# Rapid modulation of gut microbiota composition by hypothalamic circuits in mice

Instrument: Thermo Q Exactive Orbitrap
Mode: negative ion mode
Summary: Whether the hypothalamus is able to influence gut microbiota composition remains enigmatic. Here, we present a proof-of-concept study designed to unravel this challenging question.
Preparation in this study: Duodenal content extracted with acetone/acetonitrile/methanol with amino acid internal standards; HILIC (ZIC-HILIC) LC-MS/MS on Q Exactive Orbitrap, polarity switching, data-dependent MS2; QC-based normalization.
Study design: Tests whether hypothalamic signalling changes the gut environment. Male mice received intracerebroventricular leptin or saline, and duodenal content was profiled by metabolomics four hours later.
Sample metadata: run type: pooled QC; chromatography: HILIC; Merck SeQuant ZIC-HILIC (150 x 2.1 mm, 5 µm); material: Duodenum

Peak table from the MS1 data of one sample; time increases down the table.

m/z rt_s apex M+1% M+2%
186.898 929 1.1e5 - -
144.047 929 3.3e4 - -
258.182 932 1.4e5 - -
92.035 932 5.7e4 - -
115.016 932 4.4e4 - -
266.915 932 3.5e4 - -
237.950 932 3.3e4 - -
152.997 932 2.9e4 - -
182.997 935 1.1e5 - -
183.005 935 3.6e4 - -
68.996 938 3.2e5 - -
141.869 938 1.6e5 - -
143.866 938 9.5e4 - -
122.895 938 7.7e4 - -
82.947 938 4.6e4 - -
139.005 938 4.6e4 - -
114.021 938 3.5e4 - -
226.910 938 3.4e4 - -
232.923 938 2.7e4 - -
304.236 938 2.5e4 - -
209.067 942 2.1e5 - -
130.959 942 9.7e4 - -
197.890 942 9.6e4 - -
159.980 942 9.3e4 - -
229.005 942 8.6e4 - -
294.953 942 5.5e4 - -
170.945 942 4.8e4 - -
326.904 942 4.0e4 - -
226.065 942 3.7e4 - -
151.062 942 3.6e4 - -
178.978 942 3.3e4 - -
128.879 942 3.1e4 - -
168.837 942 3.0e4 - -
191.856 945 4.4e5 - -
161.877 945 2.1e5 - -
148.951 945 6.0e4 - -
104.955 945 5.9e4 - -
170.834 945 4.9e4 - -
182.978 945 4.9e4 - -
197.068 945 4.1e4 - -
239.077 945 4.0e4 - -
177.041 945 2.4e4 - -
91.027 948 3.9e5 - -
185.867 948 3.1e5 - -
157.977 948 1.8e5 - -
212.885 948 1.1e5 - -
166.834 948 8.2e4 - -
130.985 948 7.5e4 - -
224.909 948 6.0e4 - -
172.869 948 5.8e4 - -
117.057 948 5.3e4 - -
159.987 948 3.7e4 - -
224.042 948 2.6e4 - -
160.977 951 1.2e5 - -
182.983 951 1.1e5 - -
175.970 951 1.1e5 - -
240.911 951 4.8e4 - -
316.948 951 3.3e4 - -
219.015 951 3.1e4 - -
209.950 954 1.7e5 - -
226.966 954 1.3e5 - -
192.960 954 9.1e4 - -
180.901 954 7.3e4 - -
163.874 954 4.8e4 - -
215.881 954 4.5e4 - -
69.009 954 4.2e4 - -
203.006 954 4.0e4 - -
159.880 958 3.5e5 - -
158.848 958 2.0e5 - -
243.956 958 5.6e4 - -
74.025 958 4.6e4 - -
126.882 958 4.1e4 - -
313.098 958 3.8e4 - -
165.941 958 3.4e4 - -
258.182 961 1.2e5 - -
213.911 961 4.2e4 - -
90.911 961 3.7e4 - -
257.072 964 9.8e4 - -
327.233 964 4.7e4 - -
210.932 964 4.6e4 - -
450.286 964 4.1e4 - -
90.981 967 4.4e5 - -
182.981 967 7.7e4 - -
217.992 967 4.1e4 - -
222.050 971 3.9e5 - -
68.996 971 3.6e5 - -
239.040 971 3.2e5 - -
102.021 971 2.6e5 - -
116.037 971 2.2e5 - -
142.052 971 2.1e5 - -
226.070 971 1.8e5 - -
130.052 971 1.7e5 - -
165.043 971 1.5e5 - -
212.021 971 1.3e5 - -
107.995 971 8.8e4 - -
290.037 971 8.3e4 - -
231.062 971 7.2e4 - -
125.026 971 6.9e4 - -
171.079 971 5.9e4 - -
137.037 971 5.6e4 - -
